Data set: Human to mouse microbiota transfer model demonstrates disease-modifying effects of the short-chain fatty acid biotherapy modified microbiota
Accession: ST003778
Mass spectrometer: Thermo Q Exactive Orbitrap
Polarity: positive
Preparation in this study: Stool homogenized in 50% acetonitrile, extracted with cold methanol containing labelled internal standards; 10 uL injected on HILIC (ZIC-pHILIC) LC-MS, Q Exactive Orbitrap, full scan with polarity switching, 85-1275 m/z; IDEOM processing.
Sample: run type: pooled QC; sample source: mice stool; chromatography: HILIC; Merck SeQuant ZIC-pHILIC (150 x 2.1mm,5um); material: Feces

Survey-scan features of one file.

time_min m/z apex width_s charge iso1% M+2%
19.68 359.1950 1.2e6 24 - - -
19.73 454.3473 4.5e6 292 - - -
19.73 409.1968 3.2e6 39 - - -
19.73 398.2035 2.6e6 56 - - -
19.73 196.1167 1.7e6 25 - - -
19.76 128.1071 5.3e6 30 - - -
19.76 273.1566 1.6e6 12 - - -
19.76 265.1547 1.1e6 55 - - -
19.78 410.2004 1.1e6 42 - - -
19.79 351.2505 1.1e6 94 - - -
19.81 267.1707 5.9e6 36 1 15 -
19.81 234.1089 3.8e6 22 - - -
19.81 326.2077 1.7e6 37 - - -
19.82 213.1355 1.7e6 23 - - -
19.84 274.1400 1.6e6 26 1 22 -
19.84 131.1180 1.2e6 21 - - -
19.85 341.2627 4.2e6 189 - - -
19.85 271.1654 2.7e6 65 - - -
19.85 231.1342 1.2e6 23 - - -
19.85 387.2491 1.1e6 121 - - -
19.87 260.1971 2.2e6 18 - - -
19.87 248.1426 1.1e6 28 - - -
19.89 288.1709 1.2e6 39 - - -
19.92 238.1644 2.3e6 37 - - -
19.92 308.1972 1.5e6 42 - - -
19.93 148.0970 3.6e6 95 - - -
19.93 136.0970 2.7e6 35 - - -
19.93 202.1919 1.8e6 215 - - -
19.93 228.1701 1.3e6 16 - - -
19.93 237.1240 1.2e6 30 - - -
19.95 428.2146 2.0e6 26 - - -
19.95 280.1395 1.8e6 36 - - -
19.95 255.1456 1.4e6 18 - - -
19.96 373.2336 5.5e6 472 1 23 -
19.96 147.1130 3.0e6 26 - - -
19.96 360.1653 1.2e6 28 - - -
19.96 401.2402 1.1e6 15 - - -
19.96 231.1707 1.1e6 24 - - -
19.98 207.1133 2.4e6 25 - - -
19.98 290.1505 1.6e6 19 - - -
20.01 377.1970 1.3e6 26 - - -
20.06 267.1344 1.5e6 26 1 15 -
20.07 260.1491 1.8e6 40 - - -
20.11 370.2334 2.3e6 25 - - -
20.11 138.1118 1.8e6 20 - - -
20.12 274.2129 4.4e6 17 1 15 -
20.12 206.1392 2.0e6 23 1 25 -
20.14 179.0925 2.6e6 20 2 25 -
20.14 256.1658 2.5e6 26 - - -
20.14 393.2247 2.5e6 32 - - -
20.14 284.1973 1.4e6 21 - - -
20.15 266.1604 3.4e6 23 - - -
20.19 246.1341 1.5e6 26 - - -
20.20 348.1921 2.9e6 26 - - -
20.20 215.6553 1.9e6 15 2 27 -
20.20 338.2074 1.6e6 44 - - -
20.22 449.2398 3.0e6 18 - - -
20.22 303.1672 1.4e6 17 - - -
20.22 374.2042 1.2e6 16 - - -
20.25 310.1688 4.9e6 36 - - -
20.25 380.1817 4.8e6 24 1 25 -
20.25 465.2712 4.3e6 14 1 28 -
20.25 537.2452 1.8e6 15 1 34 -
20.25 337.1752 1.2e6 22 - - -
20.26 227.1502 1.3e6 24 - - -
20.26 291.1554 1.2e6 34 - - -
20.28 393.1693 3.9e6 24 1 20 -
20.30 248.6353 1.5e6 16 - - -
20.30 254.6477 1.1e6 6 - - -
20.31 398.1918 5.6e6 14 1 24 -
20.31 197.1290 5.3e6 41 1 14 -
20.31 264.1711 2.6e6 28 - - -
20.31 336.1918 2.1e6 29 1 20 -
20.31 225.1236 1.1e6 40 - - -
20.33 392.2177 2.1e6 16 - - -
20.33 228.1336 1.6e6 31 - - -
20.33 299.1429 1.1e6 23 - - -
20.34 137.1075 2.2e6 28 - - -
20.34 155.1180 1.8e6 24 - - -
20.34 367.1859 1.5e6 19 - - -
20.34 306.1813 1.4e6 43 - - -
20.34 263.1606 1.3e6 23 - - -
20.34 471.2195 1.2e6 22 - - -
20.34 286.1764 1.2e6 25 - - -
20.34 426.2223 1.2e6 10 - - -
20.36 149.1076 2.0e6 34 - - -
20.36 301.1756 1.7e6 34 - - -
20.36 224.1761 1.2e6 20 - - -
20.37 179.1182 2.0e6 76 - - -
20.37 346.2089 1.3e6 16 - - -
20.39 292.1512 5.0e6 18 2 25 -
20.39 280.1659 3.2e6 19 - - -
20.39 151.6719 2.5e6 8 - - -
20.39 151.5988 2.5e6 6 - - -
20.39 326.1712 1.5e6 16 - - -
20.39 128.9537 1.2e6 111 - - -
20.40 373.1738 1.9e6 34 - - -
20.40 331.1480 1.7e6 36 - - -
20.40 276.7281 1.1e6 38 - - -
20.42 200.1890 1.1e6 19 - - -
20.44 239.1582 2.5e6 30 - - -
20.44 338.2216 2.1e6 9 - - -
20.44 269.1692 1.1e6 19 - - -
20.44 412.2081 1.1e6 36 - - -
20.45 391.2341 2.4e6 23 - - -
20.45 325.1760 1.5e6 24 - - -
20.45 187.1446 1.4e6 18 - - -
20.45 340.1394 1.1e6 26 - - -
20.47 243.1703 3.4e6 22 - - -
20.47 445.2413 2.9e6 15 1 31 -
20.47 322.1762 2.3e6 45 - - -
20.47 163.1078 1.9e6 16 - - -
20.47 418.2195 1.5e6 10 - - -
20.47 162.6171 1.4e6 8 - - -
20.47 199.1809 1.2e6 15 - - -
20.48 245.1862 2.0e6 13 - - -
20.48 316.1984 1.8e6 6 - - -
20.48 128.6230 1.6e6 13 - - -
20.50 145.1198 4.9e6 14 - - -
20.50 244.1785 2.7e6 14 - - -
20.50 276.1706 1.9e6 16 - - -
20.50 366.2024 1.9e6 21 - - -
20.50 344.1895 1.3e6 17 - - -
20.50 324.1650 1.1e6 23 - - -
20.51 312.1915 4.4e6 22 - - -
20.51 224.1294 3.1e6 44 - - -
20.51 242.1499 1.8e6 17 - - -
20.51 425.2135 1.3e6 41 - - -
20.51 399.1182 1.2e6 7 - - -
20.51 333.1770 1.1e6 26 - - -
20.51 424.2082 1.1e6 26 - - -
20.53 356.1816 2.9e6 23 - - -
20.53 151.5792 2.6e6 7 - - -
20.53 201.1236 1.8e6 28 - - -
20.55 398.2287 1.2e6 22 - - -
20.56 327.1914 3.9e6 13 - - -
20.56 451.2552 2.5e6 11 - - -
20.56 151.6726 2.2e6 7 - - -
20.56 295.1656 1.9e6 33 - - -
20.56 421.2447 1.7e6 16 - - -
20.56 402.2344 1.3e6 20 - - -
20.56 158.1655 1.1e6 155 - - -
20.58 437.2037 3.5e6 11 - - -
20.58 217.1549 2.2e6 12 - - -
20.58 179.1290 1.4e6 12 - - -
20.58 104.1179 1.2e6 21 - - -
20.59 383.2280 4.3e6 11 - - -
20.59 293.1605 2.3e6 19 - - -
20.59 296.1606 2.0e6 17 - - -
20.61 357.2496 2.2e6 13 1 17 -
20.61 104.1142 1.3e6 7 - - -
20.62 384.2119 2.7e6 24 1 30 -
20.62 359.1630 2.1e6 13 - - -
20.62 305.1496 1.7e6 28 - - -
20.62 272.1723 1.6e6 12 - - -
20.62 438.2046 1.1e6 8 - - -
20.65 236.1497 4.8e6 19 - - -
20.65 153.1025 4.0e6 24 1 11 -
20.65 315.1550 3.9e6 30 - - -
20.65 364.1864 1.7e6 37 1 29 -
20.65 219.1706 1.3e6 15 - - -
20.67 377.2185 4.4e6 15 1 23 -
20.67 251.1394 2.3e6 18 - - -
20.67 355.1864 1.5e6 31 - - -
20.69 341.2188 4.7e6 13 1 18 -
20.70 316.1864 2.6e6 13 - - -
20.70 288.1644 1.6e6 18 - - -
20.70 232.0970 1.1e6 32 - - -
20.72 361.1755 1.1e6 22 - - -
20.73 372.2127 5.5e6 27 1 11 -
20.73 407.2290 2.9e6 17 1 30 -
20.73 345.1654 2.3e6 34 - - -
20.73 281.1498 2.1e6 21 1 22 -
20.75 401.2508 5.9e6 10 1 16 -
20.75 258.1552 4.7e6 23 - - -
20.75 316.1615 3.0e6 23 - - -
20.75 324.1915 2.5e6 37 1 18 -
20.75 371.1812 2.3e6 40 - - -
20.75 104.1183 1.6e6 6 - - -
20.75 104.0948 1.5e6 13 - - -
20.75 409.2442 1.1e6 24 - - -
20.75 353.1705 1.1e6 19 - - -
20.76 481.2148 1.3e6 12 - - -
20.76 278.1865 1.1e6 22 - - -
20.80 416.2040 5.0e6 31 1 21 -
20.80 250.1554 2.8e6 18 - - -
20.81 411.2356 4.4e6 11 1 20 -
20.81 165.1026 2.2e6 40 - - -
20.83 357.2248 5.4e6 11 1 16 -
20.83 352.1868 3.9e6 23 - - -
20.83 413.2515 2.4e6 16 - - -
20.83 147.1131 2.2e6 38 - - -
20.83 272.1970 1.8e6 25 - - -
20.84 120.1021 3.0e6 23 - - -
20.84 200.1399 3.0e6 21 1 14 -
20.84 265.1760 1.4e6 20 - - -
20.86 287.6694 3.2e6 16 - - -
20.86 117.1024 1.6e6 18 - - -
20.86 100.0758 1.1e6 18 - - -
20.88 431.2622 2.1e6 9 1 32 -
20.88 125.0381 1.1e6 245 - - -
20.89 370.1973 2.8e6 30 - - -
20.91 401.2411 4.4e6 9 1 15 -
20.91 355.2344 2.5e6 11 - - -
20.91 293.1703 1.7e6 17 - - -
20.92 382.1975 5.9e6 20 - - -
20.92 298.1890 4.9e6 13 1 11 -
20.92 123.0918 4.7e6 37 - - -
20.92 283.1655 3.6e6 37 - - -
20.92 323.1596 2.4e6 14 - - -
20.92 402.2212 2.0e6 13 - - -
20.92 527.2359 1.7e6 10 1 29 -
20.92 301.1878 1.6e6 23 - - -
20.94 270.1442 3.9e6 17 - - -
20.94 284.1597 1.3e6 9 - - -
20.94 336.1733 1.3e6 18 - - -
20.95 362.2039 3.6e6 13 - - -
20.95 471.2193 1.2e6 13 1 50 -
20.95 417.2453 1.1e6 12 - - -
20.97 150.1128 2.0e6 21 - - -
20.97 399.1749 1.8e6 26 1 24 -
20.97 138.1119 1.6e6 15 - - -
20.98 327.2036 1.9e6 10 - - -
20.98 444.2339 1.5e6 13 - - -
20.98 216.1346 1.4e6 11 - - -
20.98 255.6557 1.3e6 14 - - -
20.98 228.1701 1.2e6 21 - - -
21.00 384.2267 3.3e6 20 - - -
21.00 303.1685 1.6e6 16 - - -
21.00 431.2562 1.2e6 7 - - -
21.02 274.2128 4.5e6 13 1 20 -
21.02 429.2462 3.3e6 22 - - -
21.02 341.1710 3.2e6 16 - - -
21.02 373.1969 2.8e6 14 - - -
21.02 288.1635 2.7e6 16 - - -
21.02 318.1745 2.1e6 19 - - -
21.02 266.1239 1.1e6 30 - - -
21.03 224.1403 3.5e6 14 - - -
21.03 391.2154 1.4e6 16 - - -
21.05 270.1930 1.1e6 45 - - -
21.06 285.1448 4.4e6 70 - - -
21.06 297.1448 2.7e6 27 - - -
21.06 156.1499 1.1e6 28 - - -
21.08 209.1289 5.7e6 23 - - -
21.08 262.1555 2.6e6 34 1 18 -
21.08 134.1178 2.1e6 22 - - -
21.09 130.0865 2.0e6 43 - - -
21.09 325.1884 1.9e6 20 - - -
21.11 366.1855 3.3e6 21 - - -
21.11 327.1551 1.9e6 40 - - -
21.11 286.6615 1.1e6 17 - - -
21.16 398.1922 3.5e6 33 - - -
21.16 166.1078 2.6e6 27 - - -
21.16 317.0973 2.0e6 18 1 23 -
21.16 106.0864 1.8e6 21 - - -
21.17 330.1757 1.3e6 8 - - -
21.17 273.1566 1.3e6 33 - - -
21.17 338.1712 1.2e6 24 - - -
21.19 374.1924 5.0e6 13 - - -
21.19 340.1872 4.2e6 14 1 17 -
21.19 383.1937 2.9e6 15 - - -
21.19 386.1918 2.4e6 18 - - -
21.19 244.1655 2.0e6 16 - - -
21.19 239.1194 1.7e6 17 - - -
21.19 324.1562 1.5e6 13 - - -
21.20 265.1120 1.7e6 33 - - -
21.23 425.1918 3.0e6 24 1 32 -
21.23 279.1550 1.8e6 24 - - -
21.23 230.1502 1.3e6 16 - - -
21.25 136.0971 4.1e6 23 - - -
21.25 368.1815 2.9e6 19 1 23 -
21.25 92.0707 1.8e6 20 - - -
21.27 347.1942 3.3e6 20 1 19 -
21.27 306.1652 2.2e6 19 - - -
21.27 465.2088 1.5e6 19 - - -
21.28 417.1863 4.3e6 21 1 25 -
21.28 296.1606 2.1e6 20 - - -
21.28 404.2025 1.9e6 11 - - -
21.28 275.1509 1.9e6 18 - - -
21.28 256.1384 1.6e6 34 - - -
21.28 387.1762 1.1e6 43 - - -
21.30 163.1081 1.9e6 16 - - -
21.30 202.1444 1.3e6 24 - - -
21.31 357.1653 1.3e6 28 - - -
21.33 359.1815 2.9e6 45 - - -
21.33 252.1345 2.6e6 14 - - -
21.33 188.1399 1.5e6 18 - - -
21.35 437.2246 2.3e6 22 - - -
21.35 442.1990 1.7e6 12 1 36 -
21.36 331.1498 2.7e6 18 1 20 -
21.38 260.1972 5.6e6 12 1 16 -
21.38 327.2031 2.9e6 19 - - -
21.38 416.1551 2.0e6 18 - - -
21.38 191.1395 1.4e6 11 - - -
21.38 214.1553 1.3e6 16 - - -
21.39 341.1346 1.2e6 16 - - -
21.41 141.0511 1.3e6 440 - - -
21.41 257.1613 1.1e6 19 - - -
21.42 437.1401 2.3e6 17 - - -
21.42 359.1619 1.1e6 11 - - -
21.44 146.1655 4.2e6 154 1 9 -
21.44 195.1134 3.4e6 28 - - -
21.44 236.1762 3.3e6 27 - - -
21.44 141.1137 1.7e6 75 - - -
21.44 407.2028 1.7e6 14 - - -
21.44 415.1715 1.7e6 24 - - -
21.44 115.0868 1.4e6 11 - - -
21.45 116.0708 4.6e6 12 1 6 -
21.45 389.1923 2.7e6 16 - - -
21.45 259.1406 2.3e6 17 - - -
21.47 381.1872 3.1e6 25 - - -
21.47 302.1434 1.7e6 22 - - -
21.47 405.1867 1.3e6 39 - - -
21.49 132.1021 1.6e6 23 - - -
21.49 242.1614 1.1e6 17 - - -
21.50 139.0181 3.5e6 507 - - -
21.50 377.1925 1.1e6 41 - - -
21.52 237.1239 1.3e6 28 - - -
21.53 97.9914 4.9e6 7 - - -
21.53 229.1662 2.2e6 18 - - -
21.53 408.1314 1.4e6 16 - - -
21.53 194.1391 1.1e6 18 - - -
21.55 238.1356 2.5e6 14 - - -
21.55 303.1191 1.7e6 13 - - -
21.55 177.1236 1.3e6 15 - - -
21.55 363.1529 1.1e6 18 - - -
21.56 197.1290 5.2e6 30 1 13 -
21.56 390.1898 1.4e6 14 - - -
21.56 287.2445 1.1e6 35 - - -
21.58 182.1028 5.6e6 46 1 10 -
21.60 311.1414 1.8e6 14 1 29 -
21.60 448.2088 1.3e6 33 - - -
21.60 273.1565 1.3e6 14 - - -
21.61 164.1285 4.2e6 20 1 11 -
21.61 274.1395 4.1e6 33 - - -
21.61 329.1521 3.8e6 15 1 33 -
21.61 406.1330 2.3e6 13 - - -
21.61 393.1873 2.2e6 17 - - -
21.61 186.1242 1.6e6 17 - - -
21.61 419.2145 1.4e6 15 1 21 -
21.61 192.6163 1.1e6 13 - - -
21.63 343.1983 3.6e6 17 1 20 -
21.63 375.1754 1.9e6 36 - - -
21.64 354.1816 2.8e6 55 - - -
21.66 162.0764 5.0e6 35 - - -
21.66 260.1495 1.8e6 35 - - -
21.66 122.0811 1.8e6 24 - - -
21.66 361.1678 1.5e6 29 - - -
21.67 252.1345 3.1e6 13 - - -
21.67 423.1980 2.7e6 14 1 20 -
21.71 276.1560 3.8e6 54 - - -
21.71 454.2037 3.0e6 26 - - -
21.71 167.1183 2.7e6 18 - - -
21.71 481.2034 2.6e6 11 - - -
21.71 211.1446 2.2e6 17 1 12 -
21.72 181.1340 3.9e6 21 1 14 -
21.72 254.1501 2.0e6 16 - - -
21.72 126.0551 1.1e6 48 - - -
21.74 144.1022 1.4e6 15 - - -
21.77 152.0920 2.3e6 25 - - -
21.77 117.1024 1.9e6 21 - - -
21.77 270.1337 1.1e6 22 - - -
21.80 175.1445 1.1e6 15 - - -
21.80 256.1292 1.1e6 15 - - -
21.82 266.1241 1.1e6 25 - - -
21.85 216.1347 1.4e6 24 - - -
21.86 214.1083 1.6e6 23 - - -
21.88 230.1223 2.6e6 22 1 11 -
21.90 290.1434 1.3e6 18 - - -
21.91 453.1349 1.4e6 21 1 27 -
21.96 234.1341 4.6e6 39 1 11 -
21.96 319.1109 1.3e6 15 - - -
21.99 327.1361 1.1e6 17 1 24 -
22.04 97.9914 4.7e6 34 1 3 -
22.04 321.1551 3.7e6 16 1 16 -
22.04 189.1351 3.5e6 19 1 8 -
22.04 345.1467 2.3e6 16 - - -
22.04 135.0919 2.0e6 43 - - -
22.04 422.1280 1.8e6 17 - - -
22.05 303.0816 1.1e6 16 1 23 -
22.09 439.1927 3.4e6 12 - - -
22.09 379.1712 2.0e6 19 1 16 -
22.09 271.1290 1.4e6 31 - - -
22.13 275.1717 3.1e6 16 1 11 -
22.15 337.1719 3.1e6 14 1 16 -
22.15 215.1506 1.1e6 21 - - -
22.18 247.1292 1.6e6 27 - - -
22.20 129.1024 3.2e6 20 - - -
22.20 358.2007 2.9e6 15 1 16 6
22.20 304.1501 1.4e6 65 - - -
22.21 191.1031 2.9e6 15 - - -
22.21 288.0936 2.5e6 20 - - -
22.21 226.0867 1.3e6 14 - - -
22.21 148.1102 1.1e6 12 - - -
22.23 169.0952 4.2e6 16 1 7 -
22.23 155.1273 2.7e6 13 - - -
22.23 191.0770 1.1e6 15 - - -
22.31 97.9914 4.2e6 40 - - -
22.37 201.1239 1.6e6 33 - - -
22.45 241.1187 1.6e6 27 - - -
